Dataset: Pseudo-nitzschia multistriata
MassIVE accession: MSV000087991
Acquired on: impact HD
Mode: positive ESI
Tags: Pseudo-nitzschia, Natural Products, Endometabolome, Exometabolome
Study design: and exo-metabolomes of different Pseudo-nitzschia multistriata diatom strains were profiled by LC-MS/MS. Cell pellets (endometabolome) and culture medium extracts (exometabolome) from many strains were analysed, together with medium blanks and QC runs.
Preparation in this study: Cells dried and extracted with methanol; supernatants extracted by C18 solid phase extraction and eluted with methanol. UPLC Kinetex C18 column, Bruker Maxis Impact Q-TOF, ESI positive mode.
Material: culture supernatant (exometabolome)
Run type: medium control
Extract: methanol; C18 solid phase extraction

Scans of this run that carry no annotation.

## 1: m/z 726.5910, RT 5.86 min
123.0057 4
165.0623 2
179.0775 2
195.0720 3
233.1669 4
237.0868 5
239.0718 3
251.1056 2
255.0977 2
283.2458 76
284.2462 11
295.1385 2
351.1659 2
365.1832 3
381.1788 3
385.1731 3
439.1891 2
471.2309 3
495.2581 10
496.2647 6
497.2609 3
551.3323 6
552.3262 10
553.3279 3
607.3834 5
608.3904 4
609.4080 3
664.4606 10
685.4370 100
686.4400 38
687.4424 10
723.4088 2
723.5815 4
724.5082 3
724.5804 4
724.6415 2

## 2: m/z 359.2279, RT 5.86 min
87.9771 4
105.0303 4
123.0445 5
137.0595 5
185.0872 3
197.0528 4
209.0507 4
249.0890 3
255.0994 4
357.2147 5
359.2289 100

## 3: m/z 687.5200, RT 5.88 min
124.0505 1
283.2456 1
685.4391 16
685.5687 1
687.5197 100

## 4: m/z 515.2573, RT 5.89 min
89.0156 2
121.0256 2
123.0053 4
123.0435 2
124.0481 2
127.0733 2
135.0784 2
142.9049 4
149.0987 2
173.0508 2
177.0591 2
179.0423 3
181.0556 2
197.0525 3
209.0550 2
223.0700 3
237.0880 4
239.0670 2
253.0815 2
261.0899 2
267.1016 2
283.0952 2
293.1238 3
295.1343 2
307.0930 2
323.1322 2
325.1454 4
329.1433 2
363.1623 4
395.3012 3
435.3067 4
459.3401 2
513.2671 3
513.3662 2
513.4078 4
515.2584 100

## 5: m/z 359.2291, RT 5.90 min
119.0470 3
123.0055 3
139.0771 3
303.1088 3
357.1390 5
357.2166 3
357.2527 5
359.2276 100

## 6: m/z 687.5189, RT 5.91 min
685.4377 6
685.5571 1
687.5191 100

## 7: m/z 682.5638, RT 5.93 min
89.0172 6
123.0040 9
133.0508 13
135.0864 3
137.0221 7
193.0602 4
195.0732 5
197.0500 5
255.0996 8
277.1958 7
283.2464 100
284.2503 23
293.1200 3
311.1306 4
323.1364 4
327.1833 14
329.1393 5
345.1437 4
351.2130 3
367.1656 3
369.2989 4
439.1943 7
495.2613 15
496.2608 3
501.3652 4
551.3262 21
552.3199 6
589.4277 8
607.3914 14
608.3935 4
663.4564 7
664.4543 5
679.3749 4
679.5480 13
680.5599 8
682.5692 14

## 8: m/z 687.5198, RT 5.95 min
137.0217 2
193.0592 2
195.0722 1
197.0538 2
211.0687 1
235.1078 1
237.0836 2
251.1082 1
253.0845 2
277.1985 1
313.1501 1
323.1294 1
329.1409 1
357.1343 1
405.2163 1
545.3959 1
589.4280 9
590.4382 2
591.4346 2
603.3164 3
684.4528 2
684.5507 4
685.3160 2
685.4368 60
685.5605 21
687.5198 100

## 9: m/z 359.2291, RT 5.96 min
122.0591 4
123.0064 6
155.0397 6
357.1351 11
357.2457 8
359.2278 100

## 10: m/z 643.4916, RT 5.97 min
123.0051 1
284.2485 1
511.2997 2
640.5247 1
641.5175 1
643.4916 100

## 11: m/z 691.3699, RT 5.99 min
181.0569 1
184.0433 1
197.0517 2
209.0611 1
217.0779 1
235.0756 1
237.0865 1
255.1046 3
267.1088 1
283.1040 1
309.2638 3
323.1325 1
327.1271 1
329.1453 2
335.1423 1
349.1848 1
355.1611 1
358.1425 1
365.1850 1
367.1704 1
369.1425 1
385.2138 2
403.1856 1
427.1943 1
435.2709 1
495.2594 2
519.2601 1
571.4163 2
572.4200 3
629.5521 1
688.4431 2
688.5283 5
689.3156 1
689.3597 2
689.5287 17
691.3672 100

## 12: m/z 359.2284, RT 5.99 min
83.0427 4
95.0411 5
109.0596 3
137.0603 6
173.0512 4
313.1777 3
357.1366 5
357.2408 4
359.2297 100

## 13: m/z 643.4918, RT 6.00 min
531.3602 1
641.5319 2
643.4914 100

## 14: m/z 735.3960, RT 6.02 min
117.0510 1
123.0443 1
137.0233 2
181.0545 3
183.0358 1
197.0495 3
209.0558 2
211.0654 2
237.0876 2
251.1078 3
253.0834 1
269.1157 2
271.1020 2
325.1473 1
329.1406 2
345.1677 2
353.2119 2
369.2833 2
371.1652 2
381.1615 2
403.1922 1
417.2144 2
427.1896 2
443.1812 1
607.3936 3
615.4441 2
636.4720 2
647.3476 1
651.3281 2
719.3146 1
731.5460 1
732.5460 12
733.4250 4
733.5262 3
733.5764 3
735.3964 100

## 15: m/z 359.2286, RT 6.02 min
109.0260 4
111.0431 3
123.0431 4
137.0246 4
163.0455 4
357.1425 3
357.2497 4
359.2286 100

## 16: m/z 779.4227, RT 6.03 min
118.0842 2
122.0596 9
123.0021 3
137.0243 2
197.0539 4
205.0540 3
209.0528 5
223.1059 2
237.0860 3
251.1088 4
267.0998 2
269.1131 2
271.0965 3
281.1204 3
295.1328 3
302.9930 2
326.2617 2
329.1379 2
347.1637 3
363.1602 2
371.0861 2
373.1808 2
385.1702 2
403.1928 2
419.1943 3
465.2366 2
551.3190 3
607.3966 3
677.4913 2
691.3677 2
692.3745 2
775.5556 2
776.5793 4
777.4531 2
777.5694 6
779.4238 100

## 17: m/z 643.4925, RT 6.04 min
122.0592 1
123.0018 1
137.0248 1
179.0781 1
193.0558 1
197.0520 1
209.0528 2
211.0686 1
251.0718 1
255.1031 1
277.1993 2
283.2453 2
295.0959 1
295.1354 1
323.1318 1
325.1138 1
339.1254 1
511.3068 1
640.4353 1
640.5268 3
641.3109 1
641.5340 46
643.4916 100

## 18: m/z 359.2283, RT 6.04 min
109.0242 3
113.0210 4
123.0438 5
153.0584 5
169.0540 5
357.1475 4
359.2302 100

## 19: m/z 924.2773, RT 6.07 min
72.9991 5
91.0138 3
167.0255 9
223.0410 19
224.0427 4
225.0203 7
239.0727 7
281.0340 5
284.9930 19
285.9933 3
286.9911 3
297.0658 7
299.0464 39
300.0466 10
301.0439 6
303.0024 3
341.0038 4
355.0580 100
356.0585 35
357.0565 18
358.0561 5
359.0166 43
360.0167 13
361.0165 8
371.0905 44
372.0922 15
373.0787 10
374.0711 3
375.0689 2
415.0285 4
429.0808 34
430.0832 13
431.0803 7
445.1139 13
446.1137 4
503.1035 4

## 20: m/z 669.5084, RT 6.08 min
105.0288 2
123.0039 3
123.0434 2
124.9842 1
153.0215 1
181.0567 1
195.0717 2
209.0555 1
221.0571 2
221.0943 2
238.0900 1
239.1046 1
251.0983 2
255.0995 3
263.1014 1
279.1032 2
307.1347 2
309.1485 1
325.1473 2
330.1436 2
335.1574 2
337.1510 2
338.1559 1
341.1468 2
351.2979 1
353.1414 2
399.1805 1
585.4442 2
589.4283 4
590.4263 2
666.5433 4
667.3163 1
667.3812 2
667.4551 2
667.5494 3
669.5085 100

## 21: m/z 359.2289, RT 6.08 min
197.0566 3
255.0913 3
357.1308 6
357.2513 8
359.2280 100

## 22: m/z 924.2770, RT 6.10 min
72.9990 2
91.0145 2
167.0245 9
223.0401 18
224.0412 3
225.0203 9
239.0728 7
281.0352 4
284.9916 16
285.9933 3
297.0671 7
298.0682 2
299.0452 38
300.0471 10
301.0450 5
303.0045 3
341.0042 3
355.0581 100
356.0582 30
357.0564 17
358.0567 5
359.0167 40
360.0163 13
361.0146 7
371.0896 39
372.0906 13
373.0750 11
374.0743 3
415.0295 6
429.0814 35
430.0818 12
431.0797 9
445.1137 11
446.1151 5
447.1090 4
503.1030 2

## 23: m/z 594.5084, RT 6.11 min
122.0589 3
283.2458 100
284.2495 21
285.2523 2
487.3335 2

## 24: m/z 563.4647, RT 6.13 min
111.0036 3
153.0219 7
181.0214 7
191.0796 8
209.0923 100
210.0959 14
219.0781 4
237.0906 63
238.0940 11
293.1573 2

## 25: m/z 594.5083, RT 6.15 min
89.0163 9
109.0603 7
121.0259 6
122.0577 19
123.0039 14
123.0413 6
124.0491 31
133.0499 27
137.0233 7
139.0046 6
151.0636 9
177.0856 6
193.0574 13
197.0529 5
209.0527 6
209.0941 7
211.0672 6
215.1543 7
237.0869 25
239.1276 60
251.1041 8
265.0908 5
283.2454 100
284.2503 20
293.1577 6
309.1170 6
309.1597 7
322.1552 6
323.1318 5
329.1423 7
351.1671 5
365.1442 7
465.2461 6
592.4778 9
592.5608 5
594.5026 6

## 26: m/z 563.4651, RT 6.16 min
111.0041 3
153.0220 10
181.0208 6
191.0790 8
209.0922 100
210.0960 15
219.0775 4
237.0903 56
238.0939 9
293.1583 3

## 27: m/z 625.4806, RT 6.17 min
331.9392 1
540.0043 2
558.0141 2
621.5436 2
622.0299 18
622.5458 45
623.0321 5
623.5491 14
625.4807 100

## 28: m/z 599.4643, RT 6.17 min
122.0585 3
124.0488 7
311.2796 8
597.5056 100
599.4634 51

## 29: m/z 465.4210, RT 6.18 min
111.0404 1
115.0365 1
121.0241 1
123.0046 2
135.0451 1
139.0808 1
144.0144 1
149.0654 2
153.0573 1
181.0559 1
193.0564 1
195.0731 1
207.0742 1
209.0535 2
219.1147 1
221.0910 2
223.0658 1
236.1128 2
237.0868 2
249.0938 2
277.1213 1
277.1583 1
295.0939 1
295.1340 3
297.2268 1
349.1409 1
351.1705 1
353.1821 1
393.2044 1
405.1738 1
463.2193 2
463.2630 3
463.3024 3
465.4213 100

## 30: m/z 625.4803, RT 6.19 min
455.9831 2
477.9839 3
513.3495 2
540.0030 7
541.0060 2
558.0151 3
621.5421 3
622.0281 35
622.5465 85
623.0312 12
623.5502 24
625.4809 100

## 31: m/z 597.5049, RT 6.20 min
119.0525 1
122.0581 5
124.0492 7
125.0530 1
137.0223 1
179.0796 1
191.0391 1
195.0685 1
197.0494 1
209.0517 1
235.1091 1
236.0756 1
237.0887 1
249.0868 1
251.0645 1
253.0835 1
253.1205 1
255.1020 1
267.1007 1
277.1954 1
283.2497 1
295.1356 1
296.1372 1
311.1301 1
311.2795 8
312.2818 1
353.1827 1
357.1339 1
367.1590 1
577.2981 1
595.2675 1
595.2966 1
595.3525 1
595.3872 2
595.4913 5
597.5065 100

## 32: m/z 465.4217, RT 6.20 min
149.0604 2
153.0195 2
162.0708 2
169.0580 2
173.0465 2
181.0577 3
193.0570 3
195.0331 2
197.0514 2
211.0709 2
235.1085 2
237.0879 5
251.1065 2
253.0473 2
253.0848 2
263.1443 2
277.1186 2
295.0939 2
295.1360 4
319.1763 2
323.1331 3
333.1607 2
335.1364 3
335.1752 3
363.2794 2
379.1918 2
381.1792 2
393.1821 2
405.2106 2
463.2677 5
463.2919 6
463.3376 2
465.4225 100

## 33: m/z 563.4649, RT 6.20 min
88.0676 6
97.0228 4
123.0813 5
124.0498 5
153.0209 18
165.0603 4
166.0683 4
173.0514 4
181.0223 9
191.0790 6
197.0511 9
209.0512 7
209.0911 100
210.0969 7
211.0697 7
219.0769 8
221.0541 4
221.0926 6
237.0899 76
238.0975 10
263.1468 5
265.1175 5
267.1014 4
271.1030 5
282.2634 9
291.1082 4
293.1602 4
307.1377 7
309.1534 4
310.2987 15
311.2953 5
505.2859 4
560.5546 4
561.3940 20
561.4450 13
563.4586 21

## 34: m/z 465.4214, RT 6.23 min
97.0219 3
119.0446 2
122.0581 2
163.0431 2
173.0491 2
179.0401 2
193.0564 3
205.1007 3
221.0929 5
223.0695 3
235.1074 3
237.0884 4
247.1434 2
249.0925 2
251.1041 2
253.0834 3
267.1028 3
293.1143 3
295.0985 2
299.1801 2
319.1000 2
349.2585 2
353.1875 2
363.1225 2
405.2573 2
462.3867 2
463.1813 2
463.2252 2
463.2635 7
463.2968 9
465.4222 100

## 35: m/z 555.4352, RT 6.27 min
123.0055 14
123.0788 6
137.0256 6
139.0345 5
181.0560 20
191.0396 6
195.0739 5
205.0571 5
207.0690 6
209.0532 8
225.0197 6
225.0487 6
235.1084 7
237.0867 7
238.0507 5
251.1017 7
252.1071 5
253.1167 7
265.1216 12
277.1281 6
281.1220 15
283.0967 5
295.1352 11
307.0947 6
307.1338 6
311.1343 9
344.2438 5
351.1604 6
353.2931 5
363.1597 7
364.1568 7
372.2793 7
552.4682 39
553.2729 23
553.4749 100
555.4374 62

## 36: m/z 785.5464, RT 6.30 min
83.0390 4
115.0364 3
122.0589 76
123.0033 6
123.0619 11
124.0487 17
125.0500 3
173.1216 5
193.0538 5
209.0530 5
235.0728 4
237.0891 4
267.0992 4
283.1051 4
283.2445 4
345.0818 5
387.1866 4
455.2156 4
495.2641 8
513.2821 88
514.2861 40
515.2866 8
519.2584 4
551.3237 5
552.3298 4
607.3942 10
649.4120 89
650.4168 31
651.4250 8
652.4028 4
782.4119 3
782.6160 4
783.3974 4
783.4421 3
783.5833 9
785.5432 100

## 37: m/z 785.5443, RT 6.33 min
122.0592 80
123.0048 11
123.0586 6
124.0487 19
125.0552 6
197.0522 4
211.0641 5
223.0761 6
235.1082 5
237.0859 7
238.0961 8
251.1045 7
255.0998 5
263.1055 5
267.1039 9
295.1345 5
311.1302 7
345.0889 11
355.2764 5
383.1557 5
431.1775 5
495.2676 8
513.2803 100
514.2835 24
515.2853 15
551.3199 10
607.3854 10
608.3987 9
649.4133 61
650.4169 37
651.4164 13
663.4576 12
782.4295 6
783.5513 6
783.6080 5
785.5444 91

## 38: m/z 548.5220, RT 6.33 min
83.0381 4
89.0160 27
101.0180 4
107.0300 8
123.0031 5
123.0783 5
133.0499 43
134.0553 10
151.0644 9
153.0182 6
177.0829 21
179.0358 5
193.0551 5
195.0960 100
196.0971 10
197.0536 7
237.0845 8
251.0694 4
251.1038 7
255.1035 6
264.2476 4
265.0844 4
267.1034 4
279.1043 4
279.1797 4
329.1488 4
352.3379 4
361.2220 4
363.1606 6
375.1624 4
417.2852 5
475.3065 5
545.2998 4
545.4147 4
546.3571 5
546.4089 5

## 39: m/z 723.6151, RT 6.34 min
197.0516 2
209.0536 1
237.0921 1
251.1048 1
309.1149 1
312.2740 1
323.1293 2
361.2213 1
365.1412 1
439.2019 2
441.1971 1
495.2579 11
496.2648 3
551.3270 16
552.3293 5
553.3243 1
607.3922 10
608.3939 5
663.4583 6
664.4579 3
685.4375 44
686.4415 10
687.4425 1
721.3912 4
721.5005 1
721.5625 1
723.6150 100

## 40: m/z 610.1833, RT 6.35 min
72.9984 5
91.0140 9
123.0045 5
149.0112 10
167.0254 32
169.0246 4
221.0611 9
225.0200 5
239.0740 58
240.0734 15
241.0728 5
266.9794 7
281.0323 5
284.9921 49
285.9918 15
286.9899 9
299.0462 60
300.0456 13
301.0444 6
303.0030 11
304.0082 3
344.9632 9
345.9623 4
355.0578 100
356.0576 33
357.0548 19
358.0548 4
359.0179 4
373.0687 10
400.9737 7
415.0295 9
417.0318 3
418.9882 23
419.9860 9
420.9850 5
489.0462 3
